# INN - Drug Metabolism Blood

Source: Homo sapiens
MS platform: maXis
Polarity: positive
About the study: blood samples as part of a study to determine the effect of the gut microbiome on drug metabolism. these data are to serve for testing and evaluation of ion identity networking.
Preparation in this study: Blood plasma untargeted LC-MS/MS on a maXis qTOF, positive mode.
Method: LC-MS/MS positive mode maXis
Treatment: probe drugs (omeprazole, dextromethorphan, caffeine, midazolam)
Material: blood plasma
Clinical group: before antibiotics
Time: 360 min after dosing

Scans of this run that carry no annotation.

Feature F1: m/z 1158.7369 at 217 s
86.0964;3899  120.0813;2590  197.0473;2232  204.0879;9999
274.0879;2798  292.1017;2232  366.1429;3779  437.2286;2558
657.2213;2262  702.3299;2590  1037.6494;2202  1086.8463;3005
1112.1566;2232  1115.6019;2856  1115.7474;3183  1118.0399;2322
1120.1671;3452  1122.8846;3571  1134.5367;3244  1134.8795;2232
1142.1923;2322  1144.4420;2619  1146.7950;2351  1149.4001;2707
1151.4227;2380  1152.0142;2917  1154.0234;2202  1154.2996;2380
1155.9452;2590

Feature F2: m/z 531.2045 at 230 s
80.9505;869  158.0061;563  158.0825;1049  175.0669;1049
306.9785;819  309.1869;3377  321.2619;869  355.1915;9999
356.1953;1433  373.9699;460  374.2113;869  375.7574;460
377.9171;869  379.0425;563  396.9322;691  398.2061;563
415.2987;409  424.6695;997  429.9374;486  437.7743;741
440.8772;614  444.8091;972  465.5176;460  466.9818;460
484.9007;1433  485.2057;1790  487.2084;614  490.8717;1151
507.2199;588  512.1542;409  525.1806;665  529.1858;486

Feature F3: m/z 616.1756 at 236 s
184.8860;468  215.1874;468  243.9377;316  268.9905;316
286.1550;291  309.1673;366  309.9564;417  333.9535;366
352.9453;379  355.9774;341  359.1607;291  359.9253;493
368.9914;506  390.1804;417  393.9745;379  413.9747;746
476.0810;417  483.1514;341  489.3729;392  494.2073;354
498.1563;303  499.1469;430  557.1096;430  557.1638;1404
557.2059;417  558.0981;316  558.1616;543  572.1471;366
573.1429;442  574.2019;341  577.3608;291  583.3947;316
614.1307;341  614.1762;1163  614.3364;556  616.1760;9999

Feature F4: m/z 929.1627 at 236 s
102.0562;1075  136.0586;1238  152.1420;1400  168.0652;2378
183.1085;1108  201.1235;1205  204.0881;1987  252.0683;1205
255.1089;1368  255.1497;1042  287.1390;1271  308.1295;9999
326.1342;2995  388.7017;1140  433.1543;1238  538.2605;1108
596.7777;1466  604.3286;1238  644.0118;3257  645.0175;1564
656.5825;1302  694.8640;1042  724.3799;1400  753.3723;1075
785.6862;1075  803.5504;1792  821.7159;1661  836.1336;1564
839.4027;1466  851.3238;1726  853.0939;1564  890.6152;3291
893.3233;1726  910.4266;1661  911.7966;1921  926.4128;1597

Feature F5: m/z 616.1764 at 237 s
204.9738;235  222.8830;317  227.9274;580  248.9181;235
252.9393;408  254.1489;326  260.1114;335  269.9346;272
301.1175;299  308.1151;263  329.0432;308  331.0845;235
339.0584;281  351.9633;453  393.9671;480  404.0300;353
419.4290;245  426.9645;263  439.8568;245  450.7936;235
471.7780;317  485.0267;263  498.1424;344  499.1505;326
513.1731;281  515.1412;317  516.9691;263  531.7717;272
555.1539;245  557.1643;1938  558.1663;743  559.1752;426
574.9434;308  576.7111;263  614.1799;1141  616.1740;9999

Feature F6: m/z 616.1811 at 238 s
166.0871;275  180.9951;188  195.1135;228  196.9601;208
199.9795;248  208.9689;235  228.9725;221  229.9391;195
245.9360;221  250.0368;248  292.9268;195  309.2169;255
310.9368;235  347.9681;221  393.9669;349  394.9175;208
402.2385;228  407.4637;248  441.1701;195  455.7640;275
469.0635;262  485.1182;195  498.1490;671  518.4000;262
527.0093;201  528.1286;295  539.2073;248  540.0110;436
541.5735;208  555.2503;329  557.1616;1576  558.1631;965
559.1824;255  573.9180;215  614.2081;322  616.1764;9999

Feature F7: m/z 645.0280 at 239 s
80.0544;7819  162.9194;7092  177.1101;9822  187.0586;7458
248.9877;5455  268.8302;6548  283.9971;4001  297.9837;4364
378.8393;4548  406.8658;9639  408.3083;3274  416.1446;5455
418.8615;4728  429.8500;4001  438.7972;4548  440.9689;5818
452.1972;6181  516.9948;6728  525.7371;4364  545.9604;3091
548.1860;9999  579.9881;4364  581.2355;6365  588.9933;5818
601.0071;4911  622.0240;4181  625.1501;4911  636.5721;4001
642.0436;5818

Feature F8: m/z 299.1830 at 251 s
235.2206;1225  253.1868;711  253.9092;784  257.2490;637
257.3069;784  260.9475;564  275.9837;931  276.1590;857
299.1811;9999

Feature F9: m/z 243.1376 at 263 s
184.8888;1333  190.8766;644  197.1889;778  216.8770;644
226.1897;533  233.0744;711  243.1395;9999

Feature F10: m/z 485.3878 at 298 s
91.0592;3299  129.0913;3299  151.1132;6599  155.1469;6082
161.1374;4021  169.1322;4844  176.9887;3299  177.0122;2887
202.9647;3917  210.9983;3195  213.1412;3400  233.2262;3195
262.1556;7522  282.2494;2989  295.1142;3299  299.2606;9069
300.2641;4021  305.2491;3400  323.2773;4434  347.8513;2989
359.7473;3400  373.3005;3093  375.3566;3400  387.3674;3299
413.3509;3608  447.3627;3712  449.3742;9999  463.3247;4844
465.3636;6186  467.2689;3093  467.3801;4434  468.3876;3195
471.3517;4021  482.3115;5773  482.3572;4122  483.3184;7320

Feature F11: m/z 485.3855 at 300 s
85.0964;3474  97.1015;3560  152.1086;3391  155.1072;3730
189.1548;3560  197.1152;2967  199.1730;3222  231.2152;4154
249.2164;3222  251.1264;3730  255.2124;3222  263.2491;4747
281.2482;5934  297.2326;3136  303.2713;3305  307.2290;3305
319.2684;7376  320.2696;3985  341.2690;3305  346.2680;3305
347.2619;6782  365.2673;4747  403.3671;5510  413.3412;6100
429.3269;4068  431.3637;9999  433.3753;3730  443.2170;3644
443.3537;3474  449.3750;9156  453.3303;3050  465.3677;6272
467.3817;9239  468.3677;3560  482.3543;4916  483.3716;3644

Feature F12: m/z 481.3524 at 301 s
141.1274;370  145.1015;359  155.0841;348  167.1061;370
169.1027;348  171.1113;392  189.1642;414  196.9160;348
223.2066;348  235.1717;348  255.2231;359  257.2277;403
265.2462;359  291.2354;479  299.2546;446  305.2423;599
307.2621;359  319.2640;370  334.7690;392  339.2531;1852
340.2538;370  365.2651;359  385.3140;403  395.3437;381
405.3190;359  412.8720;436  417.3209;436  418.3913;654
429.3481;566  448.9201;348  449.3103;436  451.2365;359
465.3611;381  467.3702;479  479.3579;959  481.3523;9999

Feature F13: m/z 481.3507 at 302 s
81.0695;456  93.0728;442  123.0826;402  163.1482;402
165.1636;536  187.1506;389  213.0912;576  223.1710;496
247.2446;389  255.2122;536  259.2399;389  275.1939;402
277.2138;684  287.1454;509  305.2579;456  307.0183;482
308.2276;482  317.2025;389  334.2449;469  339.2493;778
340.2589;657  343.3126;469  359.1702;402  381.3273;590
399.2604;402  410.4635;402  421.0285;617  427.2857;523
444.3279;469  447.3500;402  461.3532;416  474.3474;456
479.3417;1247  479.3810;482  479.4201;456  481.3508;9999

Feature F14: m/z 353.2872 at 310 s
77.0050;983  81.0645;838  95.0154;723  95.0847;809
99.0638;1127  107.0542;954  109.0602;925  113.0756;1936
115.0583;896  117.0827;1416  125.1353;983  127.1454;1243
131.0894;1156  135.0846;838  139.0082;1214  147.0886;1561
165.1273;1098  167.1302;867  237.2158;520  289.2890;781
296.2870;838  297.2816;781  311.2803;1532  313.3082;1589
317.2526;693  331.3047;9999  332.3163;549  333.3121;665
338.3425;1011  351.2525;1214

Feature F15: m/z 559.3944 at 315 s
186.8952;793  203.1340;1005  203.1804;793  222.1560;900
234.0318;820  257.0865;952  270.0906;900  275.0148;979
279.2355;952  285.8097;1031  287.1599;688  293.2141;900
306.1815;900  311.1887;873  312.2542;662  328.1421;926
337.1753;1005  339.2494;1666  341.2841;741  404.7995;1031
430.7608;662  446.6984;662  470.2915;873  478.4154;793
481.3989;793  501.3848;1084  515.3360;662  516.2917;767
519.3976;926  522.2487;873  538.3214;662  541.3889;846
556.4362;846  557.3862;5976  557.4708;741  559.3965;9999

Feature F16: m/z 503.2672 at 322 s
85.0288;1440  111.1200;1791  121.1003;1635  133.1025;1479
170.0208;2101  173.1278;1984  177.1727;2296  179.0349;2140
205.1256;1867  211.0323;1557  221.1499;1673  224.0604;1518
225.0396;2140  237.0408;1752  239.0338;1712  245.0725;2218
251.0417;1557  261.2566;1596  279.0893;4243  281.1044;9416
282.1067;1712  283.1053;3541  284.1320;1557  297.0797;1752
299.1179;3192  301.1124;1984  302.1092;1596  317.2144;1906
319.1174;1518  401.3446;1945  449.3155;1557  500.3456;2335
500.3860;2413  501.3497;6655  501.3929;9999  503.2673;6811

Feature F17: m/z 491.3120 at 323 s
97.1003;962  119.0867;875  129.0691;904  139.1117;1137
175.1454;1049  193.0999;904  203.0111;991  207.2105;991
208.8875;1137  209.1183;3526  210.1518;1108  219.1509;1079
224.1772;1049  239.1622;1079  251.2209;1079  257.2253;932
263.1599;932  268.1436;3178  269.1470;1108  296.1374;875
304.8022;875  321.2412;2070  327.2640;932  333.2371;1049
339.2448;1137  365.2739;932  368.9647;1108  441.3747;875
444.0871;1720  447.2481;875  457.3639;1282  471.3475;1370
473.3638;1137  475.3712;2595  477.4253;1079  489.3593;9999

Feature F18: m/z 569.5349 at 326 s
123.0436;512  123.1204;568  185.0156;776  186.9829;554
191.1453;499  209.0161;1066  234.0847;471  241.0539;512
279.0926;762  282.2818;789  283.2834;997  303.0678;471
310.3115;471  311.3164;789  317.2450;873  329.1984;512
346.1968;485  354.1745;596  361.1443;485  389.2060;526
403.3687;526  482.2419;554  498.3681;540  513.4231;471
525.3210;2549  527.2980;1025  531.2607;485  535.3294;526
551.5242;1108  552.5217;956  566.4133;706  566.5787;2106
567.1247;679  567.3221;817  567.3996;1981  569.5344;9999

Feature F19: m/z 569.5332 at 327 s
111.1208;459  149.0759;448  171.1036;402  228.0349;379
251.0692;413  281.0905;425  283.1118;413  283.2882;413
289.0980;402  299.1985;482  300.3162;379  309.3335;390
310.3096;436  311.3012;402  318.2624;413  328.0309;379
342.2644;700  359.3022;379  391.2164;459  401.1376;482
436.3475;505  505.6982;425  511.2736;379  517.4739;551
525.2997;723  526.2908;586  527.2866;632  535.3370;826
537.3083;379  549.4447;528  549.6311;379  551.2952;436
551.5275;413  566.2181;471  567.4019;1148  569.5356;9999

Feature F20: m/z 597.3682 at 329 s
109.1033;871  176.9858;990  177.1708;990  203.1325;950
209.0116;693  243.1287;693  269.1177;732  279.2191;931
283.0896;693  284.8136;693  299.2619;792  327.8435;832
329.1846;752  341.3138;1010  373.1899;3108  374.1894;1010
375.1907;2416  377.2419;832  389.1855;970  391.2017;9999
392.2056;4099  393.1367;673  393.1969;4772  393.3682;832
433.2023;752  455.2079;752  463.1391;990  535.2092;713
553.4208;891  555.3178;693  576.4689;1030  579.4766;713
594.3580;812  595.4057;732  595.5378;832  597.3649;3308

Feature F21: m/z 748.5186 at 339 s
147.1146;1116  169.0862;898  173.1612;947  184.8923;1019
213.1251;728  233.0049;971  233.0481;728  237.0845;728
244.9733;777  275.2694;1092  285.3075;1068  305.2112;898
364.2679;1359  365.2679;995  385.2763;9999  386.2805;3762
387.1211;777  438.3094;874  469.3766;777  480.2757;752
485.6815;825  494.3257;995  509.2746;752  555.2944;777
579.2819;1019  580.3322;752  587.3721;922  607.5006;2014
608.5052;1044  615.4576;874  665.9706;850  709.3691;2136
716.3301;874  731.5486;898  745.5917;777  748.5286;2402

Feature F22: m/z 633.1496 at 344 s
154.0903;205  168.1151;223  169.0520;241  184.9924;277
197.9757;211  223.0652;536  225.0671;361  226.0668;223
241.0515;217  256.8136;277  281.0497;271  281.2597;241
282.2921;241  299.0772;295  299.1330;217  309.2491;211
341.2159;205  355.0725;439  357.0737;975  362.8587;211
363.2947;229  371.1069;379  372.1103;523  373.1040;782
374.1850;205  376.1509;277  379.7693;217  430.0908;211
465.3951;235  470.7195;223  492.2740;205  515.4351;241
562.6716;223  611.9906;271  631.4412;638  633.1514;9999

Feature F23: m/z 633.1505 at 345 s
124.1173;402  125.1388;561  137.0572;402  139.1132;424
190.9975;318  209.0309;318  217.0079;318  223.0664;593
225.0647;625  241.0695;360  296.0676;339  298.0867;487
300.0641;604  301.0828;371  315.1296;508  331.1235;477
344.1024;339  356.0656;381  357.0325;360  360.0760;360
372.1206;498  373.0903;667  374.0984;339  465.4058;392
490.3009;381  497.2773;349  521.2865;466  536.4461;381
551.3450;371  568.4363;477  613.3715;434  615.4935;381
616.5123;339  630.5740;360  631.4596;858  633.1512;9999

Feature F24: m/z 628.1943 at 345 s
112.1020;936  137.0114;856  149.0444;1123  209.0122;882
223.0660;4250  225.0459;1417  281.0478;2032  297.0854;1711
298.0880;1390  300.0701;856  331.0997;5131  341.0234;882
343.1089;1363  345.2506;882  355.0685;5375  356.0693;1871
360.0219;1042  363.7406;989  371.1020;9999  372.0752;1177
372.1104;1604  373.0780;1016  373.1103;2112  391.2137;1150
393.2089;1150  429.0924;1203  429.1851;909  445.1257;1738
445.3660;909  448.3424;909  451.3776;1096  489.1339;882
565.3579;1310  590.4285;909  615.4573;989  625.3239;1123

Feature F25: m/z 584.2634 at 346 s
286.1332;2448  287.1353;464  297.1242;436  299.1407;9999
300.1438;2015  584.2644;3247

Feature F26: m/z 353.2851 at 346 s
77.0047;719  83.0868;1034  99.0657;966  117.0720;944
135.0851;1011  147.0902;472  217.1984;517  223.1326;427
225.1929;696  239.0292;629  265.0977;966  295.2814;719
307.2053;899  313.2890;674  315.2729;539  331.2897;764
332.3085;629  334.3115;494  337.2128;809  349.3020;539
351.1943;742  351.2578;427  353.2849;9999

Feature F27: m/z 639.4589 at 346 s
121.0151;151  123.1199;139  283.2645;124  286.0772;139
299.1402;128  305.1751;132  306.0855;132  306.1173;218
307.0920;199  309.1201;233  323.1045;403  327.2266;139
347.1176;230  353.2877;504  354.2862;282  357.1985;196
359.2200;1362  359.2737;135  361.2354;1490  362.2305;263
363.1675;135  557.8748;192  579.2194;132  605.2299;369
606.2288;263  609.1456;135  615.3904;132  619.5455;162
635.5035;135  636.1565;471  636.3909;143  636.4451;256
636.4969;248  637.1891;222  637.4395;1407  639.4577;9999

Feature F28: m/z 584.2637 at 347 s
286.1331;2311  287.1370;411  299.1407;9999  300.1441;2042
584.2642;4011

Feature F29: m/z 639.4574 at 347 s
161.0965;159  277.1288;177  283.2635;275  295.2258;163
305.1395;154  305.2537;285  306.0991;187  342.2422;177
353.2794;471  354.3007;196  355.2325;168  355.2712;275
359.1213;173  359.2164;2297  360.2240;471  361.2333;682
362.2335;201  370.8664;163  391.1214;154  429.1751;201
430.1683;159  451.1391;154  469.1414;163  557.3533;154
577.1738;201  581.5785;154  600.7487;173  604.5306;154
605.0432;233  605.2366;378  621.4537;187  625.4467;159
636.4235;289  637.1630;485  637.4466;1783  639.4565;9999

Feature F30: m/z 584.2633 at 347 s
286.1331;1809  299.1406;9999  300.1430;2075  584.2638;3491

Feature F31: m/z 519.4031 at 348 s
239.1622;9999  240.1653;1299  303.2267;1059  377.2680;580
505.4250;433  517.3886;2099  519.4034;8290

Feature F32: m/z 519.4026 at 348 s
239.1635;6894  240.1674;1844  303.2332;1543  304.2397;295
321.2425;369  377.2681;306  485.3981;295  503.4053;299
517.3858;1448  519.4050;9999

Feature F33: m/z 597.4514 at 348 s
81.0681;1069  124.1213;386  136.1237;396  139.1002;396
149.1363;732  151.0724;446  167.1388;505  179.1424;713
181.1587;426  195.2200;446  233.1945;386  261.2245;544
264.2402;426  277.2161;564  279.2343;732  280.2364;1030
293.2489;643  297.2406;654  391.3658;1257  405.3683;842
429.3823;495  435.3477;931  435.3821;446  436.3578;554
524.4308;416  531.4352;525  545.4604;455  559.4789;1465
560.4872;544  561.4868;505  577.4835;1346  578.4849;1416
579.5011;564  594.4792;1772  595.4324;5136  597.4509;9999

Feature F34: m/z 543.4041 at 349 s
97.0983;492  115.9625;283  123.1231;293  135.0346;283
197.1492;359  200.1723;302  245.1496;699  256.2633;510
261.1465;1389  262.1476;274  280.1200;378  283.2578;312
301.1239;283  311.2963;567  313.3088;369  319.2263;283
320.2297;444  339.3036;293  340.1984;321  397.2903;312
413.3163;435  438.3130;425  455.2781;331  475.1961;302
481.2291;388  485.3029;350  498.3275;378  507.3445;321
522.4214;331  525.3893;510  540.0156;274  540.5275;652
541.3306;293  541.3899;841  541.5511;1001  543.4025;9999

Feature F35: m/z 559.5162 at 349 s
77.0048;836  123.1171;505  131.0832;801  166.0461;470
197.1390;505  231.2102;558  243.2060;523  248.0855;540
251.2064;993  259.2450;505  261.1458;627  264.2004;801
281.1820;575  291.2189;470  311.2260;540  318.2074;871
335.9599;644  341.2043;558  343.1547;575  401.3362;575
434.3160;697  435.3972;488  436.3474;523  456.2198;470
457.1421;470  459.1351;523  475.3827;453  499.1309;505
504.4251;662  540.4480;558  543.3960;488  543.4958;610
545.4167;714  556.4504;592  557.4554;6308  559.5190;9999

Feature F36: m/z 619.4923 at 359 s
83.0852;236  186.9612;339  232.9914;201  248.9190;344
253.9429;201  264.9605;211  269.9359;260  281.0878;309
290.9477;236  337.2322;687  338.2423;275  339.2476;2578
340.2556;334  342.2059;221  349.9627;511  393.9624;334
411.9856;275  413.9771;383  455.9879;363  457.9918;245
475.9938;344  477.9881;456  539.9999;1306  558.0150;903
559.5253;314  616.4735;879  617.2990;221  617.4739;4797
619.4917;9999

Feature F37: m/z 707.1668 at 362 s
167.0391;548  184.0757;493  205.2011;804  223.0703;457
278.2220;622  284.8059;493  297.0939;548  317.8595;567
343.0297;548  351.7658;512  355.0662;878  357.0746;493
358.9527;457  362.2446;475  368.7845;457  369.1850;548
412.1974;695  427.2086;475  445.1205;475  449.3297;493
456.6909;914  505.6834;603  527.7241;493  532.9465;475
535.3847;841  538.3237;530  583.2786;493  619.0914;493
627.4003;622  637.3480;640  643.3995;548  644.3854;475
661.4275;676  666.2991;603  703.5392;475  707.1675;9999

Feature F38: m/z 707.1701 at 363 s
137.0589;195  184.0751;262  187.0601;249  190.9039;262
199.1468;276  213.1224;229  216.9142;215  223.0594;383
225.0494;343  247.1690;242  250.9750;202  267.0072;309
268.0009;282  286.0162;202  286.0493;282  298.0873;282
300.0583;235  324.8098;202  324.9821;262  335.0538;242
335.1402;377  355.0714;350  356.0724;444  357.0668;652
361.0227;330  371.0975;242  373.1098;478  445.1192;309
546.6464;417  559.5168;289  640.3198;229  643.5947;208
647.5536;256  705.4453;215  705.5150;222  707.1694;9999

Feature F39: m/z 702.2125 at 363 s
131.0475;758  167.0585;868  196.8712;814  207.0349;1368
223.0664;2458  224.0651;1017  225.0436;684  266.9990;1053
281.0514;1645  285.0059;1886  297.0816;1664  299.0622;2125
299.1336;721  343.0128;1017  355.0711;9999  356.0708;1238
357.0675;1276  371.1024;8300  373.0925;943  375.0826;776
429.1001;2531  430.1038;906  431.0886;924  445.0458;943
445.1233;3235  446.1279;1775  447.1170;721  503.1078;1017
543.3952;1035  559.5129;2477  560.5199;1053  561.5400;850
663.4536;832  668.1999;776  698.4630;980  698.9403;758

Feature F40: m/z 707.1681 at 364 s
124.0811;222  172.0607;261  207.0344;222  223.0417;253
223.0660;372  224.9018;285  225.0660;1076  268.0012;316
287.0092;206  298.0940;301  302.0632;309  336.9813;253
344.7326;214  355.0767;490  357.0653;222  359.0753;301
360.7628;301  361.0288;388  372.1051;348  374.1051;372
392.8033;214  432.0924;301  452.7395;222  464.2851;261
504.6716;293  559.5161;380  575.3937;253  587.5262;237
591.4144;253  637.4382;237  647.4353;214  669.5134;348
675.4071;253  687.4833;253  696.9088;222  707.1662;9999
